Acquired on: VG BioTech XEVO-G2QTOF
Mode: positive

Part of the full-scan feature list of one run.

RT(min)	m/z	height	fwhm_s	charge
0.77	614.881	5.7e2	2	-
0.77	411.923	1.3e3	4	-
0.77	584.893	1.3e3	3	1
0.77	314.952	1.0e3	3	-
0.77	450.901	1.0e3	3	-
0.77	227.985	9.5e2	4	-
0.77	497.909	6.6e2	4	-
0.77	298.944	6.1e2	1	-
0.77	140.961	5.5e2	1	-
0.77	585.882	4.4e2	1	-
0.77	312.920	1.2e3	4	-
0.77	271.944	7.6e2	1	-
0.77	228.968	6.1e2	4	-
0.77	284.923	6.0e2	2	-
0.77	399.907	5.6e2	2	-
0.77	272.943	5.3e2	1	-
0.77	542.878	4.9e2	1	-
0.77	130.965	4.3e2	2	-
0.77	82.537	1.2e3	4	-
0.77	84.959	7.8e2	2	-
0.77	243.004	6.6e2	1	-
0.77	106.003	5.5e2	2	-
0.77	94.545	4.9e2	1	-
0.77	812.845	4.8e2	2	-
0.77	526.891	8.6e2	1	-
0.78	426.898	8.6e2	2	1
0.78	540.881	7.7e2	3	1
0.78	355.933	6.5e2	3	-
0.78	356.927	9.0e2	1	-
0.78	655.854	4.6e2	1	-
0.78	453.900	4.6e2	2	-
0.78	398.904	1.2e3	3	-
0.78	239.967	1.1e3	3	-
0.78	411.930	7.0e2	1	-
0.78	354.924	6.1e2	1	-
0.78	400.909	5.3e2	1	-
0.78	286.960	1.0e3	1	-
0.78	82.014	6.7e2	1	-
0.78	185.963	5.6e2	1	-
0.78	725.869	5.0e2	1	-
0.78	611.905	4.7e2	1	-
0.78	869.833	4.1e2	2	-
0.78	654.863	7.9e2	1	-
0.78	426.904	7.2e2	2	-
0.78	287.954	5.8e2	1	-
0.79	284.928	4.7e2	1	-
0.79	227.981	4.3e2	1	-
0.79	234.182	7.7e2	1	-
0.79	352.883	1.0e3	1	-
0.80	434.846	1.1e3	1	-
0.80	520.813	1.2e3	1	-
0.80	336.842	1.2e3	1	-
0.80	324.861	9.5e2	1	-
0.80	604.770	7.1e2	1	-
0.80	602.763	6.9e2	1	-
0.80	688.726	4.3e2	1	-
0.80	323.864	8.9e2	1	-
0.80	405.826	5.1e2	1	-
0.80	686.730	4.5e2	1	-
0.80	656.711	1.2e3	1	-
0.80	658.710	8.5e2	1	-
0.80	572.756	8.0e2	1	1
0.80	824.628	6.4e2	1	-
0.81	908.592	7.8e2	1	-
0.81	740.675	8.4e2	1	1
0.81	994.549	4.4e2	1	-
0.81	572.746	1.3e3	1	1
0.81	376.802	6.0e2	1	-
0.81	1134.456	4.1e2	1	-
0.82	462.770	8.1e2	1	-
0.82	963.531	8.0e2	1	-
0.82	459.770	7.3e2	1	-
0.82	712.653	1.1e3	2	-
0.82	921.557	6.2e2	1	1
0.82	1006.518	5.8e2	0	-
0.82	1048.493	1.2e3	1	-
0.82	1132.457	9.7e2	1	-
0.82	376.809	8.0e2	1	-
0.82	1216.422	7.8e2	1	-
0.82	882.569	6.1e2	1	-
0.82	1047.490	6.0e2	2	-
0.82	548.693	5.6e2	1	-
0.82	1089.483	5.5e2	1	1
0.82	1050.470	5.4e2	1	-
0.82	1218.415	4.9e2	1	-
0.82	1257.397	4.4e2	1	1
0.82	794.610	1.2e3	1	1
0.82	962.541	1.1e3	1	-
0.82	1046.503	7.8e2	1	1
0.82	1131.457	7.8e2	1	-
0.82	1216.406	6.9e2	1	-
0.82	1300.401	5.7e2	1	-
0.82	1384.340	5.1e2	1	-
0.82	1005.507	4.7e2	1	-
0.82	630.692	4.4e2	2	-
0.82	462.766	1.1e3	1	-
0.82	1006.502	7.2e2	1	1
0.82	1050.491	7.0e2	1	-
0.82	1300.369	6.0e2	1	1
0.82	886.522	5.5e2	2	-
0.83	964.543	1.0e3	1	-
0.83	880.556	7.8e2	1	-
0.83	1136.423	6.7e2	1	-
0.83	970.495	5.2e2	1	-
0.83	1214.410	4.5e2	1	-
0.83	966.515	7.5e2	1	-
0.83	210.883	4.8e2	2	-
0.83	1052.470	4.1e2	1	-
0.83	716.615	1.1e3	1	-
0.83	634.656	9.4e2	1	-
0.83	800.569	7.1e2	1	-
0.83	1222.401	4.7e2	0	-
0.83	1092.464	4.5e2	1	-
0.83	634.649	9.2e2	1	-
0.83	968.503	7.1e2	1	1
0.83	884.538	7.0e2	2	1
0.83	802.573	7.0e2	1	-
0.83	884.524	6.7e2	1	1
0.83	298.802	5.5e2	2	-
0.84	382.764	1.2e3	1	-
0.84	601.771	6.4e2	1	-
0.84	550.682	6.4e2	1	-
0.84	1054.453	4.5e2	1	-
0.84	383.084	4.4e2	0	-
0.84	642.795	5.0e2	1	-
0.84	349.887	9.0e2	1	-
0.84	532.697	6.2e2	1	-
0.84	265.925	5.9e2	1	-
0.84	534.697	5.6e2	1	-
0.84	376.894	5.3e2	1	-
0.84	558.834	4.7e2	1	-
0.84	282.817	8.8e2	1	-
0.84	236.077	4.5e2	1	-
0.84	280.818	1.1e3	1	-
0.84	214.049	9.7e2	1	-
0.84	223.986	6.4e2	1	-
0.84	210.969	8.9e2	1	-
0.84	183.959	4.1e2	1	-
0.85	112.896	1.2e3	1	-
0.85	247.913	1.0e3	1	-
0.85	211.085	1.0e3	1	-
0.85	383.090	5.9e2	1	-
0.85	393.000	5.3e2	1	-
0.85	421.795	5.9e2	1	-
0.85	209.956	6.7e2	2	-
0.85	386.727	5.8e2	1	-
0.85	114.894	4.9e2	2	-
0.85	296.921	4.4e2	1	-
0.85	167.021	1.2e3	1	-
0.85	142.085	1.1e3	1	-
0.85	383.837	7.9e2	1	-
0.85	114.892	6.5e2	1	-
0.85	421.785	4.0e2	1	-
0.85	382.082	1.2e3	2	-
0.85	171.016	9.5e2	1	-
0.85	396.867	4.8e2	1	-
0.86	348.768	1.2e3	1	-
0.86	309.058	7.9e2	1	-
0.86	116.034	5.8e2	1	-
0.86	106.050	4.8e2	1	-
0.86	484.697	4.4e2	1	-
0.86	261.931	4.4e2	1	-
0.86	484.685	4.1e2	1	-
0.86	310.811	1.2e3	1	-
0.86	383.081	7.8e2	1	-
0.86	304.149	7.1e2	1	-
0.86	517.002	4.2e2	1	-
0.86	181.070	9.5e2	1	-
0.87	81.034	7.1e2	1	-
0.87	127.040	6.3e2	1	-
0.87	298.991	4.2e2	2	-
0.87	176.099	1.2e3	1	-
0.87	109.028	1.1e3	2	1
0.87	223.973	6.6e2	2	-
0.88	149.063	9.5e2	2	-
0.88	279.047	7.5e2	3	-
0.88	394.980	5.6e2	2	-
0.88	115.086	5.3e2	2	-
0.88	214.058	5.2e2	3	-
0.88	134.081	7.1e2	2	-
0.88	186.016	5.8e2	3	-
0.88	162.112	6.9e2	2	-
0.88	490.172	4.1e2	2	-
0.89	176.102	1.2e3	2	-
0.89	120.065	5.8e2	3	-
0.89	357.023	9.7e2	2	-
0.89	127.036	5.2e2	2	-
0.90	146.117	5.7e2	1	-
0.90	131.056	4.1e2	1	-
0.90	285.014	7.6e2	2	-
0.91	354.085	5.5e2	2	-
0.92	173.020	6.8e2	3	-
0.92	455.114	9.6e2	1	-
0.92	161.093	4.8e2	2	-
0.92	517.003	5.7e2	1	-
0.92	307.044	5.1e2	1	-
0.93	128.109	6.9e2	1	-
0.93	476.163	6.7e2	0	-
0.93	174.042	7.4e2	2	-
0.93	225.016	8.6e2	3	-
0.93	275.991	6.8e2	1	-
0.93	458.189	6.4e2	1	-
0.93	476.156	5.5e2	1	-
0.94	351.069	1.0e3	2	1
0.94	289.090	7.7e2	1	-
0.94	133.060	4.5e2	2	-
0.94	187.107	8.4e2	3	-
0.94	128.107	1.1e3	3	-
0.94	174.039	1.0e3	3	-
0.94	186.077	6.8e2	2	-
0.94	228.050	1.2e3	2	1
0.94	153.076	8.5e2	3	-
0.94	525.170	5.8e2	1	-
0.95	343.123	1.3e3	2	-
0.95	490.180	1.2e3	1	-
0.95	199.063	7.1e2	3	-
0.95	157.013	6.2e2	3	-
0.95	326.116	6.2e2	2	-
0.95	117.054	6.0e2	3	-
0.95	95.049	5.9e2	2	-
0.95	131.126	5.3e2	2	-
0.95	361.129	5.1e2	2	-
0.95	205.120	4.6e2	1	-
0.95	135.065	4.1e2	2	-
0.95	69.034	1.2e3	2	-
0.95	141.019	5.1e2	2	-
0.95	384.081	4.4e2	1	-
0.95	146.118	5.7e2	2	-
0.95	174.113	5.5e2	1	-
0.95	136.075	8.7e2	3	-
0.95	441.101	7.9e2	2	-
0.95	783.220	7.0e2	2	1
0.95	354.109	4.9e2	3	-
0.95	271.085	4.8e2	1	-
0.95	289.093	8.9e2	3	-
0.95	158.117	7.2e2	3	-
0.95	558.089	5.0e2	2	-
0.95	109.028	1.2e3	3	-
0.95	344.133	1.2e3	2	-
0.95	686.250	1.1e3	2	-
0.95	256.082	1.0e3	3	-
0.95	99.044	9.4e2	3	-
0.95	294.192	8.5e2	3	-
0.95	166.086	7.0e2	2	-
0.96	307.096	1.2e3	4	-
0.96	279.047	1.1e3	3	-
0.96	115.039	9.5e2	4	-
0.96	206.101	8.9e2	3	-
0.96	182.080	7.2e2	3	-
0.96	128.042	6.4e2	2	-
0.96	272.111	4.8e2	2	-
0.96	200.165	4.2e2	3	-
0.96	738.155	7.4e2	2	-
0.96	307.101	9.7e2	1	-
0.96	544.132	6.7e2	1	1
0.96	351.066	1.1e3	1	-
0.96	137.081	6.1e2	2	-
0.96	525.162	4.3e2	1	-
0.96	299.135	4.1e2	1	-
0.96	128.037	4.1e2	1	-
0.96	275.068	4.1e2	1	-
0.96	181.053	1.0e3	3	-
0.96	128.071	7.9e2	2	-
0.96	172.097	6.4e2	3	-
0.96	101.059	6.3e2	2	-
0.96	545.142	4.5e2	2	-
0.96	176.092	4.4e2	2	-
0.96	576.091	4.1e2	1	-
0.97	396.036	8.3e2	3	-
0.97	490.180	8.2e2	0	-
0.97	188.128	5.3e2	2	-
0.97	576.103	4.7e2	2	-
0.97	496.203	5.9e2	2	-
0.97	805.179	4.3e2	2	1
0.97	460.201	1.2e3	2	-
0.97	384.085	4.5e2	1	-
0.97	664.128	4.5e2	1	-
0.97	117.057	4.4e2	2	-
0.98	241.155	1.0e3	3	-
0.98	189.039	6.8e2	4	-
0.98	204.123	4.4e2	2	-
0.98	147.074	1.3e3	2	-
0.98	263.016	1.0e3	5	-
0.98	275.992	8.2e2	2	-
0.98	476.158	4.3e2	1	-
0.98	277.035	4.3e2	2	-
0.98	101.059	4.2e2	1	-
0.98	172.095	4.6e2	1	-
0.98	659.180	4.2e2	1	-
0.99	543.138	7.2e2	1	-
0.99	246.058	5.6e2	1	-
0.99	352.137	5.3e2	3	-
0.99	256.085	4.8e2	1	-
0.99	344.089	5.7e2	2	-
0.99	664.115	5.3e2	1	1
0.99	517.003	4.8e2	2	-
1.00	463.062	8.5e2	4	-
1.00	495.013	4.8e2	4	-
1.00	351.069	4.0e2	1	-
1.00	460.205	6.1e2	1	-
1.00	72.081	5.6e2	2	-
1.00	543.125	4.1e2	1	-
1.01	147.066	5.4e2	1	-
1.01	351.064	4.1e2	1	-
1.01	206.102	4.4e2	2	-
1.01	263.016	6.6e2	4	-
1.02	460.210	4.5e2	1	-
1.02	230.990	5.7e2	3	-
1.02	337.095	6.1e2	1	-
1.02	405.010	5.6e2	1	-
1.02	256.082	4.2e2	2	-
1.03	229.154	4.7e2	1	-
1.03	463.069	4.8e2	1	-
1.03	131.033	4.4e2	1	-
1.03	204.087	4.1e2	1	-
1.04	230.991	4.8e2	4	-
1.04	383.074	5.4e2	1	-
1.04	189.038	5.1e2	0	-
1.05	275.991	5.0e2	3	1
1.05	172.060	4.3e2	3	-
1.08	189.036	5.4e2	1	-
1.08	405.008	5.1e2	4	-
1.08	175.023	7.6e2	5	-
1.08	131.034	7.3e2	4	1
1.09	130.047	4.8e2	1	-
1.09	189.039	4.7e2	4	-
1.12	188.092	6.8e2	5	-
1.13	127.038	4.6e2	1	-
1.15	157.013	4.2e2	5	-
1.16	381.081	5.2e2	2	-
1.19	157.017	4.3e2	1	-
1.21	127.038	4.1e2	1	-
1.21	174.076	7.6e2	4	-
1.21	128.070	4.4e2	3	-
1.21	118.086	6.9e2	3	-
1.21	188.090	4.1e2	1	-
1.23	256.080	5.2e2	1	-
1.24	124.039	6.6e2	3	-
1.24	130.048	5.0e2	1	-
1.25	146.092	4.1e2	2	-
1.27	129.018	7.2e2	4	-
1.28	130.970	4.9e2	1	-
1.28	160.062	5.5e2	3	-
1.29	133.141	6.3e2	3	-
1.29	160.060	7.1e2	3	-
1.29	160.097	6.6e2	2	-
1.29	337.094	4.1e2	1	-
1.29	337.089	4.2e2	2	-
1.29	307.096	1.2e3	3	-
1.29	128.106	7.1e2	2	-
1.30	166.086	4.4e2	3	-
1.31	335.076	5.8e2	2	-
1.33	182.079	4.6e2	1	-
1.34	132.136	5.2e2	1	-
1.35	182.081	6.8e2	2	-
1.35	344.133	5.7e2	1	-
1.35	188.093	4.5e2	1	-
1.37	335.076	4.5e2	2	-
1.37	169.036	6.2e2	2	-
1.37	344.136	5.9e2	2	-
1.37	172.977	4.1e2	3	-
1.38	182.079	6.8e2	2	-
1.38	229.154	6.8e2	1	-
1.40	186.956	4.4e2	2	-
1.41	229.154	6.9e2	4	-
1.44	128.951	4.9e2	4	-
1.45	198.149	9.0e2	5	-
1.46	137.059	5.7e2	3	-
1.46	128.949	6.0e2	1	-
1.48	201.956	6.0e2	2	-
1.49	198.146	7.0e2	1	-
1.50	157.012	4.8e2	1	-
1.50	291.952	5.0e2	1	1
1.52	201.958	4.6e2	1	-
1.52	198.146	4.4e2	1	1
1.53	201.955	5.1e2	4	-
1.54	139.002	6.7e2	5	-
1.54	229.156	4.1e2	1	-
1.54	188.090	4.1e2	1	-
1.55	130.966	6.8e2	10	-
1.55	129.018	9.6e2	8	-
1.57	128.951	5.4e2	10	-
1.60	130.966	8.2e2	3	-
1.60	188.091	5.7e2	6	1
1.61	198.147	4.7e2	3	-
1.65	202.180	4.2e2	1	-
1.66	344.092	7.2e2	4	-
1.68	241.156	4.1e2	1	-
1.69	153.042	5.3e2	3	-
1.70	186.952	4.5e2	1	-
1.70	344.096	4.9e2	1	-
1.70	202.180	4.7e2	2	-
1.71	128.952	6.0e2	2	-
1.72	153.040	4.6e2	1	1
1.73	186.956	5.7e2	3	-
1.74	190.072	4.4e2	3	-
1.74	277.071	4.2e2	1	-
1.74	130.050	1.2e3	13	-
1.74	251.136	8.0e2	1	-
1.75	292.026	5.6e2	2	-
